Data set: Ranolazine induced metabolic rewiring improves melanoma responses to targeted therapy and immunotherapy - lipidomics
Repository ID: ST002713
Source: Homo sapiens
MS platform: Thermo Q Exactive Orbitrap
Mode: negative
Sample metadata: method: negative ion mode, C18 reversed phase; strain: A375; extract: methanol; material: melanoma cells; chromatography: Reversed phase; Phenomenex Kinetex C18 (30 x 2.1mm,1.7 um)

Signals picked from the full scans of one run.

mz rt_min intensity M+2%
151.076 3.94 4.3e4 -
517.303 3.94 4.2e4 -
383.208 3.94 4.0e4 -
441.214 3.94 4.0e4 -
419.194 3.94 3.9e4 -
435.261 3.94 3.8e4 -
393.214 3.94 3.5e4 -
261.135 3.94 3.4e4 -
327.110 3.94 3.4e4 -
190.859 3.94 3.2e4 -
391.317 3.94 3.2e4 -
261.099 3.94 3.1e4 -
243.088 3.94 7.9e4 -
327.182 3.94 6.5e4 -
269.140 3.94 6.3e4 -
224.129 3.94 5.8e4 -
222.125 3.94 4.6e4 -
519.282 3.94 4.1e4 -
467.375 3.94 4.0e4 -
463.257 3.94 3.5e4 -
225.150 3.94 3.3e4 -
315.182 3.95 1.0e5 -
411.158 3.95 9.5e4 -
385.224 3.95 5.0e4 -
491.251 3.95 4.9e4 -
253.181 3.95 4.8e4 -
533.353 3.95 4.5e4 -
477.234 3.95 4.0e4 -
329.234 3.95 4.0e4 -
397.260 3.95 3.4e4 -
355.177 3.96 8.5e4 -
215.129 3.96 7.0e4 -
306.202 3.96 4.1e4 -
151.051 3.96 3.1e4 -
801.845 3.96 7.1e4 -
136.076 3.96 7.0e4 -
487.256 3.96 6.3e4 -
291.146 3.96 6.1e4 -
293.180 3.96 4.9e4 -
339.183 3.96 4.8e4 -
487.219 3.96 2.9e4 -
209.949 3.97 7.9e4 -
391.306 3.99 4.0e4 -
156.102 3.99 3.9e4 -
401.255 3.99 3.6e4 -
208.098 3.99 3.6e4 -
790.564 3.99 3.5e4 -
165.066 3.99 3.2e4 -
487.292 3.99 3.0e4 -
261.135 3.99 2.9e4 -
267.234 4.00 3.1e4 -
197.093 4.00 3.0e4 -
829.876 4.02 4.8e4 -
535.407 4.02 3.3e4 -
1054.091 4.02 3.0e4 -
407.194 4.02 2.9e4 -
441.323 4.02 2.7e4 -
397.297 4.02 2.6e4 -
843.892 4.03 4.5e4 -
547.423 4.04 3.0e4 -
427.271 4.04 2.7e4 -
575.309 4.04 2.5e4 -
508.240 4.04 2.5e4 -
403.271 4.04 2.3e4 -
195.811 4.05 1.5e5 -
489.235 4.05 4.5e4 -
353.161 4.05 3.6e4 -
633.620 4.05 3.3e4 -
205.160 4.05 3.1e4 -
547.276 4.05 3.0e4 -
469.244 4.05 2.9e4 -
411.240 4.05 2.8e4 -
618.486 4.05 2.8e4 -
501.308 4.05 2.7e4 -
318.165 4.05 2.7e4 -
493.500 4.05 2.6e4 -
300.154 4.05 2.5e4 -
561.292 4.05 2.5e4 -
311.187 4.05 2.5e4 -
473.203 4.05 2.5e4 -
363.167 4.05 2.5e4 -
371.136 4.05 2.3e4 -
425.292 4.05 2.3e4 -
529.302 4.05 3.4e4 -
871.923 4.05 3.1e4 -
461.204 4.05 2.8e4 -
552.267 4.05 2.8e4 -
330.165 4.05 2.7e4 -
543.282 4.05 2.4e4 -
478.254 4.05 2.1e4 -
292.026 4.06 3.7e4 -
292.062 4.06 3.5e4 -
499.256 4.07 3.1e4 -
203.092 4.09 3.0e4 -
181.087 4.09 2.9e4 -
183.139 4.09 2.8e4 -
315.218 4.10 2.2e4 -
375.182 4.10 2.3e4 -
277.067 4.11 2.7e4 -
885.940 4.12 2.5e4 -
330.165 4.12 2.4e4 -
261.099 4.12 2.3e4 -
513.270 4.12 2.2e4 -
473.203 4.13 2.2e4 -
209.118 4.13 2.2e4 -
214.189 4.14 3.0e4 -
391.235 4.14 2.3e4 -
191.858 4.14 2.0e4 -
273.171 4.16 3.2e4 -
371.245 4.16 2.3e4 -
529.303 4.16 2.3e4 -
421.246 4.17 2.6e4 -
371.136 4.17 2.5e4 -
441.323 4.17 2.3e4 -
547.277 4.19 2.3e4 -
537.490 4.19 2.5e4 -
283.167 4.20 1.7e5 -
228.161 4.20 1.6e5 -
170.118 4.20 1.5e5 -
212.129 4.20 1.3e5 -
233.176 4.20 1.2e5 -
148.076 4.20 1.1e5 -
226.145 4.20 1.1e5 -
269.151 4.20 1.0e5 -
286.167 4.20 1.0e5 -
169.098 4.20 1.0e5 -
168.102 4.20 1.0e5 -
175.097 4.20 1.0e5 -
137.071 4.20 9.9e4 -
214.145 4.20 9.5e4 -
153.103 4.20 9.1e4 -
216.124 4.20 8.9e4 -
198.113 4.20 8.9e4 -
223.145 4.20 8.8e4 -
211.109 4.20 8.6e4 -
183.114 4.20 8.4e4 -
152.071 4.20 8.1e4 -
182.082 4.20 8.1e4 -
228.124 4.20 8.1e4 -
170.082 4.20 7.9e4 -
157.098 4.20 7.4e4 -
167.082 4.20 7.2e4 -
195.114 4.20 7.0e4 -
214.109 4.20 6.8e4 -
288.183 4.20 6.8e4 -
242.140 4.20 6.7e4 -
186.113 4.20 6.7e4 -
131.070 4.20 6.6e4 -
188.129 4.20 6.6e4 -
225.125 4.20 6.6e4 -
172.097 4.20 6.5e4 -
205.144 4.20 6.5e4 -
180.103 4.20 6.4e4 -
272.151 4.20 6.3e4 -
209.129 4.20 6.3e4 -
244.156 4.20 6.2e4 -
181.098 4.20 6.1e4 -
210.114 4.20 5.9e4 -
224.129 4.20 5.9e4 -
171.113 4.20 5.8e4 -
149.071 4.20 5.7e4 -
139.087 4.20 5.6e4 -
197.129 4.20 5.5e4 -
150.066 4.20 5.4e4 -
196.098 4.20 5.4e4 -
168.066 4.20 5.1e4 -
151.087 4.20 5.0e4 -
197.093 4.20 5.0e4 -
255.136 4.20 5.0e4 -
159.102 4.20 4.6e4 -
143.045 4.20 4.6e4 -
158.082 4.20 4.6e4 -
261.146 4.20 4.5e4 -
141.066 4.20 4.5e4 -
127.050 4.20 4.1e4 -
250.145 4.20 3.8e4 -
144.066 4.20 3.7e4 -
153.066 4.20 3.7e4 -
222.125 4.20 3.6e4 -
178.087 4.20 3.4e4 -
164.071 4.20 3.4e4 -
164.082 4.20 3.4e4 -
208.098 4.20 3.3e4 -
157.061 4.20 3.3e4 -
145.050 4.20 3.3e4 -
165.066 4.20 3.2e4 -
375.240 4.20 2.9e4 -
205.160 4.21 2.1e4 -
411.240 4.21 2.5e4 -
535.313 4.21 2.4e4 -
242.112 4.21 2.3e4 -
277.067 4.22 2.9e4 -
559.276 4.22 2.2e4 -
181.087 4.23 3.1e4 -
141.055 4.23 2.6e4 -
204.973 4.24 2.7e4 -
225.186 4.24 2.3e4 -
295.156 4.25 2.3e4 -
375.182 4.26 2.8e4 -
547.313 4.26 2.6e4 -
343.250 4.26 2.5e4 -
397.297 4.26 2.4e4 -
469.244 4.27 2.4e4 -
229.181 4.29 2.5e4 -
318.165 4.30 3.2e4 -
300.154 4.30 2.6e4 -
273.171 4.30 2.4e4 -
461.204 4.30 2.5e4 -
390.295 4.32 3.4e4 -
633.620 4.32 2.4e4 -
136.891 4.32 4.4e4 -
281.125 4.32 2.8e4 -
239.202 4.32 2.4e4 -
134.894 4.33 1.3e5 -
1403.998 4.33 8.5e4 -
160.973 4.33 5.0e4 -
1430.014 4.33 4.6e4 -
200.859 4.33 2.4e4 -
750.546 4.34 1.3e5 -
792.582 4.34 9.7e4 -
716.525 4.34 9.0e4 -
764.522 4.34 6.2e4 -
804.578 4.34 6.0e4 -
776.559 4.34 5.4e4 -
159.978 4.34 4.8e4 -
847.583 4.34 4.5e4 -
871.694 4.34 3.7e4 -
499.256 4.34 3.6e4 -
593.374 4.34 3.2e4 -
481.427 4.34 3.1e4 -
531.318 4.34 2.9e4 -
193.087 4.34 2.5e4 -
742.541 4.34 1.5e5 -
844.609 4.34 1.5e5 -
744.556 4.34 1.4e5 -
885.552 4.34 1.3e5 -
821.568 4.34 1.3e5 -
748.529 4.34 1.2e5 -
816.578 4.34 1.2e5 -
722.514 4.34 1.0e5 -
790.564 4.34 8.3e4 -
846.623 4.34 7.4e4 -
795.551 4.34 6.9e4 -
774.545 4.34 6.4e4 -
842.594 4.34 6.0e4 -
747.519 4.34 6.0e4 -
746.515 4.34 6.0e4 -
866.594 4.34 5.9e4 -
794.545 4.34 5.6e4 -
868.609 4.34 4.7e4 -
788.551 4.34 4.6e4 -
761.586 4.34 4.4e4 -
840.579 4.34 4.0e4 -
820.561 4.34 3.9e4 -
391.317 4.34 3.4e4 -
832.608 4.34 3.3e4 -
535.313 4.34 3.1e4 -
830.594 4.34 3.0e4 -
156.980 4.35 7.7e4 -
419.266 4.35 2.9e4 -
819.553 4.35 3.8e4 -
197.154 4.35 2.7e4 -
246.107 4.35 2.6e4 -
161.913 4.36 6.0e4 -
509.363 4.36 3.9e4 -
375.294 4.36 3.8e4 -
243.953 4.36 3.3e4 -
242.112 4.36 2.8e4 -
490.131 4.37 3.4e4 -
529.302 4.37 3.0e4 -
533.262 4.37 2.8e4 -
295.119 4.37 2.7e4 -
411.239 4.37 2.6e4 -
487.292 4.37 2.8e4 -
199.805 4.38 1.3e5 -
405.178 4.38 3.5e4 -
463.257 4.38 3.4e4 -
495.282 4.38 3.0e4 -
340.204 4.38 2.8e4 -
415.271 4.38 2.3e4 -
353.307 4.39 3.2e4 -
201.802 4.39 2.9e4 -
375.240 4.39 2.7e4 -
499.292 4.39 2.5e4 -
388.207 4.39 2.6e4 -
545.259 4.40 3.1e4 -
203.092 4.40 2.5e4 -
193.087 4.40 2.4e4 -
229.026 4.40 2.4e4 -
436.207 4.41 1.0e5 -
207.139 4.41 4.4e4 -
512.236 4.41 3.3e4 -
267.233 4.41 2.8e4 -
559.314 4.41 2.6e4 -
313.094 4.41 2.3e4 -
454.194 4.41 2.2e4 -
358.196 4.42 2.6e4 -
533.262 4.42 3.0e4 -
579.537 4.43 2.7e4 -
573.329 4.43 2.5e4 -
568.263 4.44 2.3e4 -
367.177 4.44 2.7e4 -
455.339 4.44 2.4e4 -
436.184 4.44 2.3e4 -
304.086 4.45 2.6e4 -
172.105 4.45 2.3e4 -
131.070 4.45 2.3e4 -
165.837 4.46 3.6e4 -
494.225 4.46 3.4e4 -
353.270 4.46 3.2e4 -
455.266 4.46 3.2e4 -
469.244 4.46 3.0e4 -
492.209 4.46 2.9e4 -
273.171 4.46 2.9e4 -
499.292 4.46 2.8e4 -
557.298 4.46 2.6e4 -
168.066 4.46 2.1e4 -
537.490 4.46 3.1e4 -
427.271 4.46 2.9e4 -
358.196 4.46 2.7e4 -
441.286 4.47 3.4e4 -
435.261 4.47 3.2e4 -
191.107 4.47 2.7e4 -
551.308 4.47 2.6e4 -
323.151 4.47 2.3e4 -
232.975 4.48 6.1e4 -
552.267 4.48 3.1e4 -
241.072 4.48 3.1e4 -
543.282 4.48 3.1e4 -
318.164 4.48 3.1e4 -
229.181 4.48 3.0e4 -
559.276 4.48 2.9e4 -
397.260 4.48 2.8e4 -
288.995 4.48 2.7e4 -
233.155 4.48 2.5e4 -
340.294 4.48 2.4e4 -
441.323 4.48 3.3e4 -
535.277 4.48 2.9e4 -
465.468 4.48 2.6e4 -
388.207 4.48 2.6e4 -
245.067 4.48 2.5e4 -
511.363 4.48 2.1e4 -
545.297 4.49 3.9e4 -
575.308 4.49 3.0e4 -
391.306 4.49 2.6e4 -
455.302 4.49 2.4e4 -
255.219 4.49 2.2e4 -
331.141 4.50 1.1e5 -
477.250 4.50 1.0e5 -
183.037 4.50 5.5e4 -
292.062 4.50 5.3e4 -
292.026 4.50 4.7e4 -
166.993 4.50 4.7e4 -
277.067 4.50 4.4e4 -
365.267 4.50 3.4e4 -
377.183 4.50 3.4e4 -
447.261 4.50 3.4e4 -
411.312 4.50 3.4e4 -
509.422 4.50 3.1e4 -
369.229 4.50 2.7e4 -
492.128 4.50 2.6e4 -
513.232 4.50 2.5e4 -
193.087 4.50 2.5e4 -
159.978 4.50 2.4e4 -
289.130 4.51 1.0e5 -
183.066 4.51 3.5e4 -
290.969 4.51 3.5e4 -
421.246 4.51 3.3e4 -
274.138 4.51 2.9e4 -
375.182 4.51 2.9e4 -
339.255 4.51 2.7e4 -
297.208 4.51 2.7e4 -
633.620 4.51 2.6e4 -
246.107 4.51 2.6e4 -
403.271 4.51 2.5e4 -
391.316 4.51 2.4e4 -
195.139 4.51 2.4e4 -
267.197 4.51 2.3e4 -
531.282 4.51 4.3e4 -
496.241 4.51 3.0e4 -
466.194 4.51 2.9e4 -
573.292 4.51 2.9e4 -
513.270 4.51 2.8e4 -
425.292 4.51 2.6e4 -
387.239 4.51 2.5e4 -
408.152 4.51 2.4e4 -
511.276 4.52 3.0e4 -
568.262 4.52 2.9e4 -
531.318 4.52 2.8e4 -
395.317 4.52 2.5e4 -
181.086 4.52 2.5e4 -
464.178 4.52 2.3e4 -
501.235 4.53 3.7e4 -
417.192 4.53 3.4e4 -
421.210 4.53 3.4e4 -
411.203 4.53 3.1e4 -
465.235 4.53 3.1e4 -
451.453 4.53 2.8e4 -
549.293 4.53 2.8e4 -
522.220 4.53 2.7e4 -
